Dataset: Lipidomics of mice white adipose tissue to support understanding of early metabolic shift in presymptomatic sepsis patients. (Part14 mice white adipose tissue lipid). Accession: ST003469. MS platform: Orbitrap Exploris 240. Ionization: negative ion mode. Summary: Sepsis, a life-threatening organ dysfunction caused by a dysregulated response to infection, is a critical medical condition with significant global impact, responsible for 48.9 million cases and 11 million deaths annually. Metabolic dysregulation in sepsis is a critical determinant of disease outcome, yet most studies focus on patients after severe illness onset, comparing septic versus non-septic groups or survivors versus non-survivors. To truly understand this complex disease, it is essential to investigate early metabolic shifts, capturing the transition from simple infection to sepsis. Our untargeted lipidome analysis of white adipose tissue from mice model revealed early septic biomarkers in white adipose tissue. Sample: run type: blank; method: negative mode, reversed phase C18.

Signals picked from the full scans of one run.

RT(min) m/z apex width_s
2.28 223.899 4.0e4 12
2.31 768.792 3.1e4 29
2.31 227.932 2.6e4 3
2.32 603.810 2.3e4 5
2.33 204.940 2.3e4 41
2.35 774.040 3.1e4 5
2.35 585.981 2.3e4 3
2.35 577.085 2.3e4 8
2.36 755.115 3.3e4 5
2.36 596.010 2.9e4 6
2.36 273.881 2.5e4 54
2.36 301.863 2.3e4 42
2.37 223.848 2.3e4 28
2.39 625.984 5.2e4 8
2.39 437.814 3.8e4 47
2.39 507.801 2.6e4 24
2.39 385.892 2.3e4 19
2.40 615.955 5.6e4 7
2.40 214.783 3.3e4 10
2.40 706.759 2.7e4 14
2.41 446.830 3.0e4 8
2.45 784.765 2.5e4 15
2.45 346.881 2.5e4 6
2.45 420.068 2.4e4 21
2.45 440.813 2.2e4 8
2.47 277.821 2.5e4 28
2.47 337.876 2.2e4 12
2.48 203.889 2.4e4 5
2.50 634.762 2.5e4 12
2.51 644.787 2.7e4 26
2.52 250.980 4.5e4 61
2.52 250.847 2.3e4 38
2.53 323.900 4.5e4 23
2.53 307.856 4.2e4 46
2.54 462.819 2.3e4 4
2.56 343.910 2.9e4 22
2.56 326.755 2.3e4 20
2.57 312.739 2.9e4 3
2.57 361.889 2.4e4 18
2.57 238.873 2.3e4 7
2.58 212.911 4.9e4 3
2.58 327.921 2.5e4 20
2.58 637.763 2.4e4 3
2.59 607.059 3.7e4 4
2.59 748.745 2.4e4 5
2.61 219.026 2.4e4 7
2.61 622.857 2.4e4 34
2.61 446.905 2.4e4 26
2.62 498.848 2.4e4 10
2.68 284.950 2.4e4 24
2.68 281.854 2.2e4 24
2.69 379.936 2.9e4 18
2.73 277.821 2.3e4 25
2.74 309.895 2.3e4 7
2.75 318.852 2.4e4 12
2.75 621.786 2.3e4 20
2.77 331.979 2.3e4 20
2.78 706.755 2.6e4 21
2.78 495.109 2.5e4 11
2.78 703.748 2.2e4 11
2.81 216.781 2.5e4 33
2.82 212.911 4.5e4 5
2.82 381.280 3.6e4 3
2.82 680.757 3.2e4 43
2.82 312.739 2.7e4 13
2.83 616.840 2.2e4 14
2.85 238.875 2.8e4 8
2.85 230.874 2.4e4 9
2.86 544.838 2.2e4 7
2.88 389.891 2.5e4 97
2.89 272.959 2.4e4 80
2.89 498.847 2.3e4 12
2.92 576.802 3.8e4 13
2.92 625.804 2.6e4 20
2.92 371.840 2.6e4 17
2.92 722.795 2.3e4 28
2.93 655.159 4.2e4 5
2.93 312.856 2.8e4 25
2.93 328.880 2.6e4 30
2.93 742.051 2.6e4 4
2.93 769.130 2.6e4 5
2.94 757.024 3.6e4 3
2.94 793.109 3.6e4 4
2.94 258.916 2.8e4 21
2.94 794.030 2.7e4 4
2.95 505.802 4.7e4 24
2.95 359.871 3.4e4 11
2.99 336.931 2.8e4 15
2.99 306.919 2.2e4 15
3.01 660.824 2.6e4 3
3.01 460.876 2.3e4 5
3.04 467.190 4.2e4 6
3.04 250.847 2.8e4 30
3.04 478.083 2.6e4 3
3.05 476.085 3.8e4 5
3.05 414.079 3.2e4 5
3.05 298.156 2.8e4 42
3.05 354.913 2.2e4 18
3.06 355.158 3.8e4 4
3.06 305.216 2.6e4 35
